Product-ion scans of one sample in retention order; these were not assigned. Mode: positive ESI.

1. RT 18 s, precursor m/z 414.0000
High (>50%): 288.9827 / 306.9930
Mid (10-50%): 181.9796 / 199.9895
Low (<10%): 163.9790 / 307.9948 / 413.9988

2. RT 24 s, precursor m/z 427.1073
High (>50%): 136.0615 / 159.0276
Mid (10-50%): 291.0686

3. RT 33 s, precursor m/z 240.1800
High (>50%): 84.9597 / 170.9741 / 181.0471
Mid (10-50%): 71.0404 / 109.0967 / 112.8995 / 193.8583

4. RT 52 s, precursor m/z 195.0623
High (>50%): 135.0438
Mid (10-50%): 58.0655 / 136.0471

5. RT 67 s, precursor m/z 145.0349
High (>50%): 122.0190
Mid (10-50%): 84.9597
Low (<10%): 97.0075 / 121.9658

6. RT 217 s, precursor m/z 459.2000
High (>50%): 459.1984
Mid (10-50%): 201.1109 / 202.1149 / 203.1167
Low (<10%): 51.9228 / 53.9499 / 61.0849 / 79.0106 / 107.1084 / 186.9653 / 188.9306 / 322.0837 / 399.0765

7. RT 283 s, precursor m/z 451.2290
High (>50%): 395.1654
Mid (10-50%): 57.9512 / 91.9832

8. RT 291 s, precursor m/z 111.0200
High (>50%): 88.0042
Mid (10-50%): 70.9420 / 70.9581 / 87.0040 / 88.9522 / 89.0019 / 97.0094
Low (<10%): 77.9988 / 98.0069

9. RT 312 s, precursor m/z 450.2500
High (>50%): 450.2530
Mid (10-50%): 269.1004
Low (<10%): 68.9685 / 81.9093 / 181.9519

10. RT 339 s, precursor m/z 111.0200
High (>50%): 88.0042
Mid (10-50%): 70.9420 / 87.0040 / 89.0018 / 97.0094 / 98.0071
Low (<10%): 70.9581 / 88.9522

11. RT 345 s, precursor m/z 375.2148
High (>50%): 375.2130
Mid (10-50%): 129.0545
Low (<10%): 58.9593 / 71.0547 / 84.9113 / 127.8279 / 187.9200 / 337.7605

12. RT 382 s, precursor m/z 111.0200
High (>50%): 88.0041
Mid (10-50%): 70.9420 / 87.0040 / 89.0018 / 97.0094 / 98.0071
Low (<10%): 77.9988 / 88.9522

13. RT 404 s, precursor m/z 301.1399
High (>50%): 301.1399
Mid (10-50%): 184.0735 / 240.0977
Low (<10%): 91.9149 / 104.1070 / 131.0294 / 185.1835 / 227.9968

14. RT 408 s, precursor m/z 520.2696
High (>50%): 154.9412 / 477.2287
Mid (10-50%): 136.9313 / 172.9521 / 197.9834 / 210.9678 / 228.9789 / 478.2313 / 520.2670
Low (<10%): 93.9654 / 130.8449 / 179.9733 / 184.0727 / 192.9578 / 419.1051 / 421.2050

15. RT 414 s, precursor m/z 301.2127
High (>50%): 301.2132
Low (<10%): 57.0703 / 86.0964 / 90.9387 / 104.1069 / 118.9623 / 131.0018 / 184.0731

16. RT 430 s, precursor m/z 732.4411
High (>50%): 86.0963 / 184.0729
Mid (10-50%): 549.3730 / 673.3630
Low (<10%): 137.0591 / 146.9812 / 209.0780 / 263.1857 / 286.2596 / 400.1037 / 531.6487 / 651.8709

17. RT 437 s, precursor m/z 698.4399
High (>50%): 184.0730
Mid (10-50%): 86.0964 / 146.9817 / 515.3678
Low (<10%): 339.1039 / 439.3380 / 627.3818

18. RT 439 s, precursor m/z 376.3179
High (>50%): 376.3185
Low (<10%): 55.2680 / 58.4424 / 69.2337 / 81.7974 / 94.3017 / 130.4786 / 160.3414 / 174.6782 / 235.8680 / 260.6642 / 320.8281

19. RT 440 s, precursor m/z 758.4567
High (>50%): 86.0964 / 184.0731
Mid (10-50%): 146.9811 / 575.3889
Low (<10%): 71.0730 / 71.0856 / 150.8501 / 197.0503 / 209.1258 / 239.0016 / 293.9692 / 350.2873 / 393.4197 / 407.3763 / 623.1439 / 699.3840

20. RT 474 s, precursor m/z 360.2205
High (>50%): 319.1939 / 337.2045
Low (<10%): 103.9509 / 189.9549 / 242.7929 / 254.9502 / 320.1975 / 360.2228

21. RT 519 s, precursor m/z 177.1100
High (>50%): 153.9365 / 177.1138
Mid (10-50%): 119.0489 / 135.9261
Low (<10%): 88.0214 / 101.1195 / 115.9051 / 119.0408 / 136.0863

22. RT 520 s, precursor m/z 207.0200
High (>50%): 115.9639
Mid (10-50%): 133.9743 / 165.1133 / 184.0018
Low (<10%): 116.9715 / 165.9906

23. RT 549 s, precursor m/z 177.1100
High (>50%): 177.1140
Mid (10-50%): 153.9371
Low (<10%): 88.0216 / 94.8996 / 135.0659 / 135.9261

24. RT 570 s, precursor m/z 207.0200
High (>50%): 115.9639
Mid (10-50%): 133.9744 / 184.0014
Low (<10%): 165.1133 / 165.9910

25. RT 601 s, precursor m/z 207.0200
High (>50%): 115.9639
Mid (10-50%): 133.9743 / 184.0017
Low (<10%): 116.9716 / 165.1130 / 165.9908

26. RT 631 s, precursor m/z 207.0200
High (>50%): 115.9640
Mid (10-50%): 133.9746 / 184.0016
Low (<10%): 165.9911

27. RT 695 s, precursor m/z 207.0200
High (>50%): 115.9640
Mid (10-50%): 133.9745 / 184.0013
Low (<10%): 165.9909

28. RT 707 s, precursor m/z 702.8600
High (>50%): 158.9639 / 226.9512
Mid (10-50%): 90.9765 / 362.9256

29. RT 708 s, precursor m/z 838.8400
High (>50%): 90.9765 / 158.9639 / 226.9512
Mid (10-50%): 362.9260 / 430.9148
Low (<10%): 294.9382

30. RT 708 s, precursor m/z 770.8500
High (>50%): 226.9512
Mid (10-50%): 90.9764 / 158.9639 / 362.9247

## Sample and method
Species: Mus musculus
Acquired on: Q Exactive
Preparation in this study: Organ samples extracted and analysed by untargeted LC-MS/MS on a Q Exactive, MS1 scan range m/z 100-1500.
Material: heart
Sex: female
Dataset: ABX 3D Mouse Plates 22-28
